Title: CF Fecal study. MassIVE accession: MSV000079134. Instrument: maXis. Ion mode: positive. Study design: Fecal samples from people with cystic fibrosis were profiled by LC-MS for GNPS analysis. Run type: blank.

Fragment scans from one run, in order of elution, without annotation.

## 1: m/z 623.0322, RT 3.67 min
|mass/charge|Relative|
|---:|---:|
|623.027|100|
|540.010|81|
|477.987|69|
|393.969|68|
|413.977|67|
|455.983|53|
|475.990|48|
|331.951|42|
|415.968|35|
|558.013|34|
|289.942|32|
|311.944|31|
|290.927|30|
|292.925|28|
|269.996|28|
|291.935|27|
|411.976|27|
|391.972|27|
|414.970|23|
|287.948|22|
|395.966|21|
|125.992|21|
|247.933|20|
|267.941|19|
|371.974|18|
|336.946|18|
|352.949|18|
|353.962|18|
|478.989|17|
|274.932|15|
|559.022|15|
|329.957|14|
|457.989|14|
|288.933|12|
|541.004|12|

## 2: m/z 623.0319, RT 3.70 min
|mass/charge|Relative|
|---:|---:|
|623.034|100|
|540.006|90|
|475.991|51|
|477.992|39|
|558.012|34|
|393.972|32|
|455.993|27|
|287.946|27|
|413.976|25|
|245.933|24|
|186.961|23|
|333.953|23|
|274.929|21|
|415.974|20|
|331.954|19|
|538.009|19|
|248.978|17|
|336.947|16|
|125.992|16|
|416.956|15|
|311.947|15|
|309.951|15|
|351.959|14|
|353.958|14|
|269.937|14|
|290.932|13|
|478.992|13|
|289.944|12|
|247.931|12|
|170.963|12|
|349.963|12|
|602.017|12|
|395.965|12|
|212.908|12|
|228.913|11|
|352.938|10|

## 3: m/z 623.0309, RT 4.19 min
|mass/charge|Relative|
|---:|---:|
|623.030|100|
|477.991|93|
|540.006|92|
|475.989|80|
|455.990|49|
|413.975|48|
|393.970|42|
|351.962|33|
|287.949|32|
|558.016|30|
|331.951|29|
|289.943|28|
|204.974|26|
|457.980|26|
|415.971|23|
|267.936|19|
|288.935|19|
|125.992|19|
|309.951|19|
|416.968|19|
|310.999|19|
|353.959|18|
|290.927|18|
|433.974|18|
|226.972|18|
|269.935|18|
|247.929|17|
|370.954|17|
|243.943|17|
|290.006|16|
|395.958|16|
|373.966|16|
|494.004|16|
|191.960|16|
|329.962|16|
|476.985|15|

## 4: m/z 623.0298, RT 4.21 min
|mass/charge|Relative|
|---:|---:|
|540.005|100|
|623.028|55|
|477.988|37|
|393.969|33|
|475.991|27|
|415.971|23|
|413.974|23|
|373.966|21|
|558.013|21|
|292.927|20|
|331.955|19|
|455.989|17|
|349.959|17|
|289.944|16|
|351.958|16|
|333.949|14|
|329.952|12|
|391.980|12|
|269.938|11|
|458.989|11|
|274.928|10|
|267.937|10|
|226.977|10|
|416.959|10|
|476.819|9|
|559.028|9|
|395.962|8|
|457.980|8|
|287.945|8|
|247.929|7|
|248.979|7|
|417.985|7|
|307.958|7|
|99.993|6|
|206.971|6|
|168.005|6|

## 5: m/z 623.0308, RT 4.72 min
|mass/charge|Relative|
|---:|---:|
|540.002|100|
|623.031|80|
|475.994|55|
|477.985|52|
|413.977|43|
|455.987|38|
|558.013|34|
|393.971|27|
|289.942|22|
|373.962|21|
|267.943|19|
|290.929|18|
|331.953|17|
|541.007|17|
|190.974|17|
|415.974|17|
|349.978|16|
|371.966|16|
|351.959|15|
|274.929|14|
|292.928|14|
|391.989|14|
|245.938|14|
|353.952|14|
|494.006|13|
|288.922|11|
|286.942|11|
|287.948|11|
|186.962|9|
|411.972|9|
|312.941|9|
|333.952|9|

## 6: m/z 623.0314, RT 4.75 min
|mass/charge|Relative|
|---:|---:|
|623.030|100|
|540.001|83|
|558.018|54|
|475.992|49|
|393.970|45|
|455.986|34|
|125.993|31|
|331.953|30|
|352.943|30|
|415.973|29|
|185.950|28|
|413.977|27|
|311.948|25|
|477.988|21|
|371.970|20|
|333.953|19|
|541.010|19|
|332.945|19|
|494.008|18|
|353.961|18|
|329.957|17|
|520.008|17|
|391.972|16|
|269.985|15|
|292.932|14|
|248.979|14|
|204.973|13|
|476.993|13|
|411.979|13|
|267.941|12|
|373.961|12|
|457.983|12|
|309.955|12|
|478.998|12|
|559.025|12|
|290.014|11|

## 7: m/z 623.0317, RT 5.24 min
|mass/charge|Relative|
|---:|---:|
|623.034|100|
|540.007|97|
|455.986|62|
|477.987|57|
|125.992|56|
|413.977|46|
|475.998|39|
|558.019|38|
|393.971|32|
|354.941|26|
|331.951|25|
|269.940|23|
|291.937|23|
|478.993|22|
|274.935|22|
|457.978|21|
|287.948|20|
|289.940|19|
|203.987|19|
|415.983|19|
|292.934|17|
|248.916|17|
|496.002|17|
|243.940|17|
|245.941|17|
|371.965|16|
|351.953|15|
|290.008|15|
|395.968|14|
|270.917|14|
|391.971|14|
|559.020|14|
|290.927|13|
|353.962|13|
|435.984|13|
|541.009|13|

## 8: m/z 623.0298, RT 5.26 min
|mass/charge|Relative|
|---:|---:|
|540.005|100|
|623.032|69|
|477.989|60|
|455.987|52|
|558.020|50|
|475.990|46|
|393.970|40|
|351.960|40|
|413.978|34|
|373.961|27|
|414.960|27|
|227.929|26|
|168.003|22|
|274.934|22|
|206.970|22|
|331.954|22|
|371.965|21|
|495.999|21|
|287.947|20|
|290.930|19|
|395.968|19|
|267.941|18|
|291.943|17|
|125.992|17|
|353.952|17|
|478.989|16|
|415.976|16|
|299.257|15|
|411.984|15|
|519.998|15|
|247.930|15|
|541.007|15|
|309.952|14|
|349.965|14|
|211.039|13|
|265.940|13|

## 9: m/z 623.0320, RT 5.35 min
|mass/charge|Relative|
|---:|---:|
|623.031|100|
|540.006|87|
|393.969|52|
|621.419|51|
|558.012|47|
|413.980|36|
|475.994|36|
|455.987|35|
|287.947|28|
|477.992|28|
|415.977|27|
|274.931|22|
|290.928|22|
|352.941|22|
|333.947|20|
|125.991|20|
|267.941|15|
|394.969|15|
|395.965|14|
|155.010|14|
|270.979|14|
|331.956|14|
|457.977|14|
|559.021|14|
|329.960|13|
|173.022|13|
|204.968|13|
|245.933|13|
|336.949|13|
|269.934|13|
|311.946|12|
|291.936|12|
|351.959|11|
|248.979|11|
|541.009|11|
|353.950|10|

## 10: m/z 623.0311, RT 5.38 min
|mass/charge|Relative|
|---:|---:|
|623.032|100|
|540.005|79|
|477.986|66|
|621.418|54|
|415.968|50|
|455.984|39|
|413.977|36|
|393.972|35|
|558.012|31|
|475.988|28|
|269.936|23|
|331.952|21|
|267.940|19|
|371.964|19|
|245.937|19|
|351.960|19|
|291.938|18|
|353.958|18|
|457.981|18|
|476.995|18|
|227.926|17|
|270.930|17|
|155.011|17|
|254.932|17|
|542.007|16|
|391.971|16|
|411.971|16|
|287.950|16|
|329.960|16|
|333.955|14|
|332.947|14|
|290.920|13|
|309.951|11|
|373.961|11|
|395.974|11|

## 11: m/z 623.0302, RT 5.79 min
|mass/charge|Relative|
|---:|---:|
|540.010|100|
|623.031|100|
|393.971|71|
|331.954|53|
|558.015|47|
|413.984|41|
|455.989|39|
|329.953|36|
|351.956|36|
|437.191|36|
|309.946|35|
|476.000|34|
|541.006|32|
|291.936|32|
|247.991|31|
|605.288|30|
|155.009|26|
|559.014|26|
|290.932|25|
|478.965|25|
|244.924|23|
|477.993|22|
|391.976|22|
|289.950|21|
|411.986|21|
|457.978|20|
|602.035|19|
|229.916|19|

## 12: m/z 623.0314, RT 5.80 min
|mass/charge|Relative|
|---:|---:|
|623.031|100|
|540.005|73|
|558.015|56|
|413.977|41|
|455.986|40|
|475.994|40|
|393.970|37|
|329.960|37|
|289.947|37|
|331.960|36|
|351.961|31|
|437.193|30|
|541.005|29|
|415.973|28|
|477.992|28|
|333.949|23|
|414.958|22|
|291.938|20|
|438.196|20|
|287.943|18|
|227.926|18|
|292.918|18|
|349.964|16|
|245.934|16|
|155.010|16|
|311.947|15|
|269.934|11|
|248.968|11|

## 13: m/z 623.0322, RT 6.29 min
|mass/charge|Relative|
|---:|---:|
|540.003|100|
|623.033|91|
|477.987|72|
|393.968|59|
|413.974|44|
|352.944|37|
|289.939|34|
|155.011|32|
|558.016|30|
|331.953|30|
|395.966|30|
|333.963|30|
|541.007|28|
|287.947|26|
|351.957|24|
|415.971|22|
|350.956|20|
|228.971|20|
|493.995|19|
|311.944|18|
|455.985|17|
|309.955|16|
|354.936|16|
|475.992|16|
|457.988|16|
|211.034|16|
|479.012|15|
|244.944|14|
|229.057|14|
|270.983|13|
|269.939|13|

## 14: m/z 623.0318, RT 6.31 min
|mass/charge|Relative|
|---:|---:|
|540.006|100|
|623.032|69|
|393.970|34|
|455.987|29|
|351.958|26|
|477.989|24|
|267.938|23|
|155.011|23|
|289.945|23|
|309.957|22|
|371.973|20|
|469.290|20|
|496.003|17|
|558.025|17|
|331.956|16|
|291.937|15|
|541.021|14|
|329.959|14|
|333.942|13|
|413.978|13|
|352.953|13|
|391.979|13|
|292.924|12|
|254.925|12|
|415.980|12|
|457.982|10|
|353.953|10|
|291.005|10|

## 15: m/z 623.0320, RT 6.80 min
|mass/charge|Relative|
|---:|---:|
|623.028|100|
|540.003|68|
|477.988|67|
|393.973|45|
|475.998|32|
|415.967|28|
|558.016|27|
|291.943|26|
|351.961|26|
|455.985|23|
|371.975|20|
|289.945|18|
|333.946|16|
|123.996|16|
|250.909|15|
|413.975|15|
|458.000|15|
|290.929|14|
|391.977|14|
|331.955|14|
|269.932|13|
|247.926|13|
|248.976|13|
|373.975|13|
|395.966|12|
|541.004|12|
|311.947|12|
|332.002|11|
|245.941|11|
|125.991|10|
|396.948|10|

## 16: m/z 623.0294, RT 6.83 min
|mass/charge|Relative|
|---:|---:|
|540.007|100|
|623.033|71|
|289.947|52|
|455.983|49|
|475.997|45|
|558.012|45|
|413.975|41|
|477.990|37|
|333.947|29|
|267.939|29|
|393.971|29|
|331.954|28|
|292.922|26|
|395.963|24|
|208.966|22|
|415.968|22|
|540.999|21|
|351.962|21|
|311.955|19|
|371.964|19|
|494.007|18|
|269.936|17|
|288.933|17|
|287.945|17|
|373.964|16|
|246.923|15|
|186.962|15|
|457.001|14|
|394.968|13|

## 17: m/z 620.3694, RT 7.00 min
|mass/charge|Relative|
|---:|---:|
|540.000|100|
|477.985|75|
|455.987|67|
|558.011|64|
|331.952|47|
|413.978|44|
|333.951|36|
|393.969|36|
|475.990|36|
|353.950|35|
|246.926|33|
|351.969|30|
|391.969|30|
|371.967|29|
|291.937|29|
|373.965|27|
|457.975|24|
|620.375|20|
|352.938|19|
|411.977|19|

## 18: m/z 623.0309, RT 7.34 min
|mass/charge|Relative|
|---:|---:|
|540.004|100|
|623.031|96|
|393.971|45|
|477.988|45|
|455.984|43|
|475.996|37|
|415.972|35|
|351.962|34|
|413.981|32|
|290.930|29|
|331.953|26|
|457.985|24|
|289.941|22|
|353.955|21|
|395.962|21|
|352.942|20|
|558.016|20|
|476.987|20|
|493.994|19|
|291.937|15|
|212.918|15|
|313.211|14|
|354.940|14|
|248.981|14|
|267.939|14|
|329.958|14|
|287.948|14|
|333.947|13|
|394.981|13|
|274.927|12|
|416.968|12|
|541.005|12|
|414.979|12|
|356.964|12|
|268.983|11|
|478.986|11|

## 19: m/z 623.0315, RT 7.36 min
|mass/charge|Relative|
|---:|---:|
|540.006|100|
|623.030|89|
|477.992|87|
|393.970|86|
|455.983|63|
|331.951|60|
|475.992|53|
|558.012|46|
|395.961|30|
|352.953|29|
|227.988|29|
|457.982|28|
|289.947|26|
|602.022|26|
|413.973|25|
|292.923|25|
|414.965|24|
|351.960|22|
|415.970|21|
|373.958|21|
|478.985|21|
|353.949|20|
|267.943|19|
|288.946|18|
|125.991|16|

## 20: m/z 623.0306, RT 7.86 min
|mass/charge|Relative|
|---:|---:|
|623.030|100|
|393.972|63|
|540.004|63|
|287.943|57|
|558.017|56|
|475.993|49|
|477.987|44|
|455.986|41|
|289.942|39|
|413.977|32|
|274.931|31|
|415.979|30|
|351.959|26|
|353.961|25|
|329.958|24|
|457.981|23|
|494.014|23|
|373.964|20|
|204.975|20|
|478.975|19|
|308.936|17|
|519.997|17|
|245.935|17|
|248.981|16|
|311.950|16|
|541.009|15|

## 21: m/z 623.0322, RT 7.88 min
|mass/charge|Relative|
|---:|---:|
|540.003|100|
|623.029|72|
|393.970|59|
|558.010|39|
|331.950|38|
|455.985|36|
|475.993|34|
|477.988|33|
|289.945|28|
|351.962|26|
|391.973|23|
|349.964|23|
|435.981|21|
|263.945|20|
|330.943|20|
|272.932|20|
|267.949|19|
|353.961|19|
|415.975|19|
|309.953|18|
|476.987|18|
|413.972|16|
|329.954|14|

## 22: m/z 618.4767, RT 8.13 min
|mass/charge|Relative|
|---:|---:|
|540.013|100|
|289.940|82|
|477.986|62|
|415.962|55|
|335.242|52|
|329.957|46|
|331.955|46|
|373.969|45|
|558.018|45|
|413.982|41|
|411.986|35|

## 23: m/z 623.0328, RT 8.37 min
|mass/charge|Relative|
|---:|---:|
|623.031|100|
|477.994|65|
|540.007|62|
|475.995|38|
|413.980|37|
|331.958|36|
|455.987|33|
|393.972|29|
|558.021|27|
|457.982|23|
|353.952|23|
|415.973|23|
|185.948|21|
|289.946|21|
|274.934|20|
|391.975|20|
|349.955|19|
|395.967|18|
|291.936|17|
|269.938|15|
|620.444|15|
|540.996|14|
|333.950|12|

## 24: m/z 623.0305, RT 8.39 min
|mass/charge|Relative|
|---:|---:|
|623.030|100|
|540.006|68|
|477.993|64|
|393.971|49|
|455.982|43|
|413.981|41|
|558.010|35|
|329.955|28|
|226.982|27|
|621.427|25|
|414.985|25|
|247.936|24|
|245.929|24|
|311.944|24|
|309.946|23|
|287.955|21|
|541.008|21|
|475.992|21|
|457.992|20|
|274.930|19|
|290.925|18|
|395.969|16|
|186.962|16|

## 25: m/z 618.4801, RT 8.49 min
|mass/charge|Relative|
|---:|---:|
|540.001|100|
|475.985|78|
|455.994|74|
|558.020|67|
|477.997|66|
|247.928|62|
|393.970|59|
|415.966|57|
|331.955|49|
|351.964|49|
|311.952|46|
|208.961|45|
|413.979|40|
|333.006|38|
|245.934|37|

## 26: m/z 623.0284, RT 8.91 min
|mass/charge|Relative|
|---:|---:|
|623.030|100|
|558.021|63|
|540.006|62|
|393.966|61|
|331.952|31|
|455.988|29|
|415.970|29|
|477.991|25|
|391.977|25|
|288.931|24|
|246.921|23|
|413.982|20|
|621.475|20|
|398.967|20|
|541.024|19|
|347.981|17|
|414.971|16|
|268.932|16|

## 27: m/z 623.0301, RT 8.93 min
|mass/charge|Relative|
|---:|---:|
|540.016|100|
|393.968|90|
|623.031|87|
|558.013|61|
|351.952|52|
|395.964|52|
|413.978|41|
|475.993|37|
|309.948|35|
|457.982|35|
|289.957|31|
|274.932|30|
|311.947|29|
|331.952|29|
|455.988|28|
|269.938|27|
|246.923|23|
|477.989|22|

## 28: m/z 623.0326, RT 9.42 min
|mass/charge|Relative|
|---:|---:|
|540.003|100|
|623.031|74|
|477.989|61|
|558.020|45|
|331.957|39|
|351.955|38|
|393.972|36|
|475.989|29|
|415.976|28|
|329.960|25|
|287.946|24|
|455.991|22|
|541.003|20|
|411.995|19|
|269.947|19|
|206.977|18|
|288.933|17|

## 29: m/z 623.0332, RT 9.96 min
|mass/charge|Relative|
|---:|---:|
|623.029|100|
|393.974|45|
|455.988|36|
|540.005|35|
|558.021|29|
|269.928|25|
|415.972|25|
|245.935|25|
|373.965|25|
|475.988|24|
|125.993|23|
|339.291|23|
|351.957|23|
|289.941|21|
|559.014|19|
|477.990|18|
|348.252|14|

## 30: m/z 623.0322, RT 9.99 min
|mass/charge|Relative|
|---:|---:|
|540.009|100|
|623.035|94|
|477.991|74|
|413.981|71|
|393.979|63|
|475.994|52|
|558.015|45|
|353.960|42|
|331.956|42|
|373.963|36|
|455.991|32|
|351.959|29|
|290.937|29|
|415.974|27|
|248.979|27|
|226.981|24|
|558.065|24|
|243.946|22|

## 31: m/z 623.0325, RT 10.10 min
|mass/charge|Relative|
|---:|---:|
|623.032|100|
|540.003|50|
|477.988|39|
|558.013|29|
|309.955|28|
|269.936|25|
|274.929|21|
|413.969|19|
|247.929|19|
|416.968|19|
|331.957|18|
|455.986|17|
|475.996|17|
|307.965|15|

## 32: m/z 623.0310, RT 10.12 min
|mass/charge|Relative|
|---:|---:|
|623.027|100|
|393.965|68|
|540.003|58|
|477.990|39|
|475.995|37|
|558.006|33|
|274.928|32|
|413.972|29|
|351.970|27|
|289.942|24|
|329.968|23|
|455.986|23|
|333.957|22|
|287.943|21|
|226.974|19|
|290.925|18|
|309.950|18|
|457.978|18|
|292.924|17|
|415.971|16|
|373.965|15|

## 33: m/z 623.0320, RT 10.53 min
|mass/charge|Relative|
|---:|---:|
|623.036|100|
|558.017|50|
|455.981|38|
|393.968|30|
|351.958|29|
|477.989|25|
|415.971|25|
|475.988|24|
|331.953|22|
|248.915|22|
|621.424|22|
|413.968|21|
|291.937|19|
|540.016|18|
|458.017|17|

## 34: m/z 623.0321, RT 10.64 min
|mass/charge|Relative|
|---:|---:|
|477.986|100|
|540.005|89|
|623.032|69|
|558.033|60|
|455.982|45|
|413.980|45|
|393.975|44|
|351.958|39|
|293.950|35|
|476.001|34|
|269.931|34|
|291.934|34|
|477.020|31|
|311.940|25|
|602.079|25|
|621.519|24|

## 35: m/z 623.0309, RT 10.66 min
|mass/charge|Relative|
|---:|---:|
|623.024|100|
|558.020|89|
|540.005|68|
|393.967|56|
|245.937|48|
|152.008|41|
|457.989|41|
|395.972|36|
|413.973|35|
|351.966|34|
|352.938|32|
|621.509|32|
|455.989|26|
|373.962|25|
|477.987|25|
|248.914|25|

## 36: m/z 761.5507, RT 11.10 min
|mass/charge|Relative|
|---:|---:|
|393.298|100|
|394.300|20|
|184.072|14|
|761.557|13|
|395.300|5|
|229.150|4|

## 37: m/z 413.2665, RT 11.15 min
|mass/charge|Relative|
|---:|---:|
|413.265|100|
|301.143|10|

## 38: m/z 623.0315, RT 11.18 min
|mass/charge|Relative|
|---:|---:|
|623.028|100|
|540.011|92|
|477.994|52|
|607.522|39|
|339.295|38|
|563.502|36|
|621.371|33|
|558.014|32|
|405.386|31|
|109.099|30|
|540.067|29|

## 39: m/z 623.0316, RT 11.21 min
|mass/charge|Relative|
|---:|---:|
|540.003|100|
|477.987|96|
|623.034|69|
|339.286|45|
|620.368|37|
|287.951|36|
|587.523|31|
|475.987|29|
|331.958|25|
|501.468|25|
|351.959|24|
|415.961|21|

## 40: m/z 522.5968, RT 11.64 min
|mass/charge|Relative|
|---:|---:|
|522.595|100|
|270.315|13|
